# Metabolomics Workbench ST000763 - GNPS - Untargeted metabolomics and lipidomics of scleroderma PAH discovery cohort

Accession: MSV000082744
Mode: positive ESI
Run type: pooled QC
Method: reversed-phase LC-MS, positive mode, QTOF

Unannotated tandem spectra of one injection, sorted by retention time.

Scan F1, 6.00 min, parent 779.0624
strong (>30%): 751.572 733.550 732.560 729.586 184.073
medium (5-30%): 754.543 754.508 753.591 752.584 734.571 719.447 645.477 595.496 568.506

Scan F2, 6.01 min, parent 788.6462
strong (>30%): 730.584 603.532
medium (5-30%): 647.503 478.331 184.073
weak (<5%): 729.590 729.482 605.506 550.327 185.078

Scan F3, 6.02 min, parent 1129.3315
strong (>30%): 1129.336
medium (5-30%): 727.555
weak (<5%): 184.081

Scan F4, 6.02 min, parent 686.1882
strong (>30%): 686.180 371.101 355.072 281.052
medium (5-30%): 669.157 429.088 373.081 297.083 266.997 223.064 207.032
weak (<5%): 447.092 341.020

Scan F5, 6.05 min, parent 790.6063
strong (>30%): 732.551
medium (5-30%): 649.518 605.539 184.073

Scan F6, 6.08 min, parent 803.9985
strong (>30%): 784.570 783.571 782.570 184.074
medium (5-30%): 603.525 185.077
weak (<5%): 786.529 745.494 125.000

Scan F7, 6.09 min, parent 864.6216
strong (>30%): 806.567
medium (5-30%): 864.619 184.074

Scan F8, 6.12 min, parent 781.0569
strong (>30%): 781.049 597.485 184.073
medium (5-30%): 761.581 760.578 760.555 759.584 759.563 758.565 722.481 721.483 621.473 598.482
weak (<5%): 769.055

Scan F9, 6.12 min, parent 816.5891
strong (>30%): 816.581 758.565
medium (5-30%): 783.569 782.566 631.553 184.074
weak (<5%): 717.585

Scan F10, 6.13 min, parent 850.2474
strong (>30%): 850.247 355.071
medium (5-30%): 815.208 445.117 429.088 371.101 341.017 281.051 267.000
weak (<5%): 577.121 519.140 503.107 297.080 223.062

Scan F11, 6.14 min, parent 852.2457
strong (>30%): 852.247
medium (5-30%): 817.208 447.112 445.118 431.088 429.088 373.099 372.099 371.102 357.070 356.070 355.069 341.017 281.054

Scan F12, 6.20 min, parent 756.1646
strong (>30%): 184.073

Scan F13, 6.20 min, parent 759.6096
strong (>30%): 185.075 184.072
medium (5-30%): 757.147 184.962 125.000
weak (<5%): 497.341 496.338 86.098

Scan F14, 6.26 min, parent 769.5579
strong (>30%): 758.566 580.535
medium (5-30%): 752.551 721.476 597.482 579.532 184.073

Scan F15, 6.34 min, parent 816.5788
strong (>30%): 816.588 758.568
medium (5-30%): 675.533 184.073
weak (<5%): 717.530 631.549 576.507

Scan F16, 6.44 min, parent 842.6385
strong (>30%): 784.582
medium (5-30%): 842.632 184.073

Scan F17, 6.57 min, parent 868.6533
strong (>30%): 810.598
medium (5-30%): 868.646 785.582 769.591 768.587 184.073

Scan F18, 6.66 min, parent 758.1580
strong (>30%): 184.073

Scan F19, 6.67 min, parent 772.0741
strong (>30%): 761.585 760.577 184.073
medium (5-30%): 772.074 724.498 723.496 599.502 185.076
weak (<5%): 600.497 577.517 504.341 124.999

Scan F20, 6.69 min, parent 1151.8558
strong (>30%): 1151.854 783.565 782.565 761.583 760.584
medium (5-30%): 724.491 723.487 184.073

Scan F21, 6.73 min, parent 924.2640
strong (>30%): 924.271
medium (5-30%): 889.237 889.207 836.612 834.601 503.114 445.119 429.084 371.099 355.071 341.015 281.051
weak (<5%): 792.667 267.001

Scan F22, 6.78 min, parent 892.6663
strong (>30%): 892.655 834.591
medium (5-30%): 832.583 809.594 793.551 793.534 792.560 652.543 652.525 651.541 608.313 526.324 506.367 184.074

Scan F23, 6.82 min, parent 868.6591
strong (>30%): 810.597
medium (5-30%): 184.072

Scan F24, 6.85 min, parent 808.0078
strong (>30%): 788.609 787.600 786.591 184.073
medium (5-30%): 749.508 651.537 625.523 625.503 603.526 185.076

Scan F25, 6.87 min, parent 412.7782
strong (>30%): 412.777 319.195
medium (5-30%): 323.225
weak (<5%): 163.012 86.097

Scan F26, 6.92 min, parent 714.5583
strong (>30%): 378.278 337.273
medium (5-30%): 573.520 460.282 339.291
weak (<5%): 696.529 551.503 390.277 325.273 293.281 280.301 263.237

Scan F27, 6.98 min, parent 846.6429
strong (>30%): 846.634
medium (5-30%): 788.601 184.074
weak (<5%): 787.602 787.526 746.598 663.525 185.078

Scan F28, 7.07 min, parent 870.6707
strong (>30%): 812.613
medium (5-30%): 870.664 184.073

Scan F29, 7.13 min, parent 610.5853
strong (>30%): 610.584 575.497
medium (5-30%): 369.351 338.274 313.255 312.268 311.260 59.063
weak (<5%): 593.500 575.538 340.289 339.303 339.281 337.263

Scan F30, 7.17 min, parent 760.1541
strong (>30%): 184.074
weak (<5%): 741.627 185.077

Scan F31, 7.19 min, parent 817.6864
strong (>30%): 759.635 184.072
medium (5-30%): 759.582 759.554 758.590 758.505 634.608 465.346
weak (<5%): 815.075 799.682 799.655 720.539 628.604 185.071

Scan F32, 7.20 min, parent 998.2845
strong (>30%): 998.285
medium (5-30%): 963.263 503.105 445.120 429.087 371.103 355.070 341.020 281.050
weak (<5%): 963.307 963.238 519.134 297.082 266.999

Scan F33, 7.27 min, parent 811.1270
strong (>30%): 184.073
medium (5-30%): 811.117 788.612 751.520 627.528 605.551
weak (<5%): 809.073 793.653 752.528 650.580

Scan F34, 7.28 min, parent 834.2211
strong (>30%): 834.217 371.100
medium (5-30%): 775.579 774.572 650.580 445.119 429.088 355.069 341.020 281.052
weak (<5%): 651.589 297.080 266.998 223.062

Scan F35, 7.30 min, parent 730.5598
strong (>30%): 730.564 589.552
medium (5-30%): 394.295 393.298 339.279 338.277 337.273
weak (<5%): 588.537 392.292 184.074

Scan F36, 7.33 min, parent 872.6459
strong (>30%): 872.655 814.630
medium (5-30%): 184.073
weak (<5%): 789.616

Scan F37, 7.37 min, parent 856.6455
strong (>30%): 856.639
medium (5-30%): 798.631 184.074
weak (<5%): 797.623 797.512 796.636 739.623

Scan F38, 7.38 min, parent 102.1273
strong (>30%): 102.129 60.048
medium (5-30%): 74.099 60.085 58.069

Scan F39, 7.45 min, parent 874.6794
strong (>30%): 816.634 184.073
medium (5-30%): 815.637
weak (<5%): 787.601

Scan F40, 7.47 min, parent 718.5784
strong (>30%): 603.520 577.550 577.527 184.073
medium (5-30%): 603.552 185.077 100.111

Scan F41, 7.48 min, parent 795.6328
strong (>30%): 795.629
medium (5-30%): 736.557 612.566
weak (<5%): 184.072

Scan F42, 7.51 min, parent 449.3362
strong (>30%): 419.308
medium (5-30%): 449.330 419.818 410.304 262.254 162.948 59.064
weak (<5%): 417.982 350.338

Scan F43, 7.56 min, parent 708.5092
strong (>30%): 708.509 663.452 607.389 551.327
medium (5-30%): 495.263 439.203

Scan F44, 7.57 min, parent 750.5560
strong (>30%): 750.549
medium (5-30%): 663.453 607.390 88.114
weak (<5%): 748.152 551.326 495.263 184.073 88.075

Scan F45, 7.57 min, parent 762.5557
strong (>30%): 762.555 663.451
medium (5-30%): 607.390 551.329 495.265 100.113
weak (<5%): 760.123 439.205 184.073 83.087

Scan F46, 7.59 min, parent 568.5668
strong (>30%): 568.563 550.552
medium (5-30%): 532.548 369.347 284.295 266.282

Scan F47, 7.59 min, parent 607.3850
strong (>30%): 607.384 551.326 495.265
medium (5-30%): 439.200 383.138
weak (<5%): 383.151 327.078

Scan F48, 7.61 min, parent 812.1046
strong (>30%): 809.645 752.582 184.073
medium (5-30%): 809.691 788.657 787.667 777.579 776.591 751.575 750.558 653.599 652.594 628.591 627.582

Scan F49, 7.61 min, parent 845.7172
strong (>30%): 787.666
medium (5-30%): 845.714 184.073

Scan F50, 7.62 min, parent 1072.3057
strong (>30%): 1072.298
medium (5-30%): 1037.262 445.119 429.081 371.101 355.066
weak (<5%): 1037.233 815.224 519.133 503.114 503.101 341.017 281.049 266.993

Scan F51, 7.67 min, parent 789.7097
strong (>30%): 185.076 184.073
medium (5-30%): 771.662 186.078
weak (<5%): 787.150 125.000

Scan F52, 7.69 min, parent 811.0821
strong (>30%): 751.578 627.580
medium (5-30%): 808.572 752.581 750.577 626.588 184.074
weak (<5%): 786.591

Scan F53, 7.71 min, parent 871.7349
strong (>30%): 813.681
medium (5-30%): 871.735 184.073

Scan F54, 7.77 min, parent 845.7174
strong (>30%): 787.666
medium (5-30%): 787.599 184.073

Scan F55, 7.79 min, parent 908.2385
strong (>30%): 908.236
medium (5-30%): 850.664 445.119 429.088 371.101 355.069 341.017 281.051
weak (<5%): 521.120 503.109 297.084 266.998 223.062 184.074

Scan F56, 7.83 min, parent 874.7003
strong (>30%): 816.643 184.073
medium (5-30%): 815.584

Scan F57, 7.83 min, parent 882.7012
strong (>30%): 824.648
medium (5-30%): 882.689 464.338 184.075

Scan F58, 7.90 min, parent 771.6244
strong (>30%): 771.620 630.619
medium (5-30%): 612.605 184.073
weak (<5%): 753.625 753.584 710.595 262.255

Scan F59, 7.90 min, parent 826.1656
strong (>30%): 826.170 824.663 823.661 766.594 765.598 642.602 184.072
medium (5-30%): 802.698 802.672 801.694 801.669 641.602 640.590 185.076

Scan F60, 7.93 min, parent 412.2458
strong (>30%): 412.246 100.113
medium (5-30%): 83.086
weak (<5%): 252.174 184.070

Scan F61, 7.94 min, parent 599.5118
strong (>30%): 599.515
medium (5-30%): 59.063

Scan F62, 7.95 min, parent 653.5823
strong (>30%): 653.573
medium (5-30%): 635.604 436.347 355.280 59.063
weak (<5%): 520.437 435.337 408.310 356.283 337.273 88.111 57.075

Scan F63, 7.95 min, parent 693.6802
strong (>30%): 576.570
medium (5-30%): 693.686 594.583 558.563 236.236
weak (<5%): 264.269 254.247

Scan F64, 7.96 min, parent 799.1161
strong (>30%): 780.652 618.630 618.615 278.282 184.073
medium (5-30%): 797.104 796.640 795.648 780.686 86.094
weak (<5%): 670.974 657.565

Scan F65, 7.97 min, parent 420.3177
strong (>30%): 420.318
medium (5-30%): 411.308 337.177 329.166 325.041 254.931 222.023 162.945
weak (<5%): 313.007 312.999 294.998 281.004 264.268 250.256

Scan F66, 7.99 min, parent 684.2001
strong (>30%): 684.200 429.088
medium (5-30%): 355.069 341.018 221.084
weak (<5%): 489.056 400.985 324.987 295.103 281.049 266.999 207.032 147.066

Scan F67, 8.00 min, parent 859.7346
strong (>30%): 801.681
medium (5-30%): 184.073

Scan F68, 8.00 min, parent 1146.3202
strong (>30%): 1146.317
medium (5-30%): 1111.283 445.119 429.090 371.100 355.070
weak (<5%): 1111.219 1095.260 651.127 519.139 503.104 341.018 281.051 266.998

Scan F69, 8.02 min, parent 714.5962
strong (>30%): 714.597 697.575 369.352
medium (5-30%): 679.566 661.550 599.515 551.509 415.315 341.290 339.286 280.264
weak (<5%): 415.337 282.277 175.147

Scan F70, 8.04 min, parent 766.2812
strong (>30%): 766.280
medium (5-30%): 184.071 100.113
weak (<5%): 492.369 307.307

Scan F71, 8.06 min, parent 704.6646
strong (>30%): 704.663
medium (5-30%): 59.064
weak (<5%): 702.413 646.606 628.600 262.255 184.073

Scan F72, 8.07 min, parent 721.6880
strong (>30%): 604.592 580.533 100.113
medium (5-30%): 622.602 603.588 602.583 370.353 263.257 262.253 101.116 83.087
weak (<5%): 586.582 369.351 184.073

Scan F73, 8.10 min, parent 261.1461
strong (>30%): 159.033 140.001 99.979 98.976
medium (5-30%): 220.057 219.122 201.067 201.061 201.049 160.003 158.995 141.007
weak (<5%): 177.071 141.017

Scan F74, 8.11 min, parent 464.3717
strong (>30%): 464.368 447.119 434.327 431.083 343.027 74.098
medium (5-30%): 363.197 343.011 341.022 326.973 162.944 84.083
weak (<5%): 147.061

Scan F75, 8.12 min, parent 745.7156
strong (>30%): 646.612 628.600
medium (5-30%): 745.713 610.587 264.269 262.250
weak (<5%): 184.072

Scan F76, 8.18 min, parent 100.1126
strong (>30%): 100.114 83.087 55.058
weak (<5%): 53.041

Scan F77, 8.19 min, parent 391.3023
strong (>30%): 149.023
medium (5-30%): 279.160 167.034

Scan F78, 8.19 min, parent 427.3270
strong (>30%): 427.326
medium (5-30%): 418.324 264.270 222.017 162.947
weak (<5%): 412.317 410.194 406.336 295.204 185.113 118.917 100.111

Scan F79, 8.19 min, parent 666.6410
strong (>30%): 666.634 648.624
medium (5-30%): 631.563 630.606 369.335 337.276
weak (<5%): 649.583 607.567 607.543 318.304 300.296 282.276 264.268 59.062

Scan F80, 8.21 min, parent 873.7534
strong (>30%): 815.696
medium (5-30%): 873.750 184.073

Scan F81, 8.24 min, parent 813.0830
strong (>30%): 794.685 632.636 184.074
medium (5-30%): 795.689 616.642 614.625 264.268
weak (<5%): 788.614 787.673 614.599 252.267

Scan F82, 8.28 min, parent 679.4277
strong (>30%): 679.427 623.367 567.304 511.242
medium (5-30%): 455.180
weak (<5%): 399.118

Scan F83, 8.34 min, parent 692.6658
strong (>30%): 692.664
medium (5-30%): 675.528 369.352 59.064
weak (<5%): 675.554 674.641 657.551 616.602 593.607 593.562 577.520 454.416 307.191 280.266

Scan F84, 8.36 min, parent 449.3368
strong (>30%): 449.338 59.063
medium (5-30%): 428.835 350.348
weak (<5%): 428.333 419.331 410.327 366.180 350.207

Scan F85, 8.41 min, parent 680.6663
strong (>30%): 680.662
medium (5-30%): 663.454 383.316 381.300 59.063
weak (<5%): 607.385 604.603 551.325 547.474 519.443 495.265 463.379 435.351 369.351

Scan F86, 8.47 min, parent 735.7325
strong (>30%): 735.730 630.618
medium (5-30%): 648.629 636.628 618.614 612.600 264.267 184.072 88.113
weak (<5%): 718.556 339.292 282.286 185.077 59.061

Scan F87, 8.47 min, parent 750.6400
strong (>30%): 750.635
medium (5-30%): 369.352 282.277 88.113
weak (<5%): 748.203 697.568 651.646 633.650 633.620 439.380 387.295 308.300 100.114 88.077

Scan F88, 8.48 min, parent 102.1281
strong (>30%): 102.129 60.048
medium (5-30%): 74.099 60.084 58.068
weak (<5%): 72.083 61.067

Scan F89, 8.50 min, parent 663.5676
strong (>30%): 663.565 645.633 369.348
medium (5-30%): 627.631 607.407 607.382 551.324 495.261 295.228 279.290 278.284 277.218
weak (<5%): 215.174 147.115

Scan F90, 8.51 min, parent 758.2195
strong (>30%): 758.220
medium (5-30%): 503.106 429.089 355.068 341.017 281.050
weak (<5%): 475.001 415.037 326.965 295.104 267.000 221.085 207.033 147.066

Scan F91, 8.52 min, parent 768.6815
strong (>30%): 627.531 282.280 184.074 88.113
medium (5-30%): 709.500 708.575 669.653 579.544 579.518 389.303 369.350 310.317 310.307 88.077
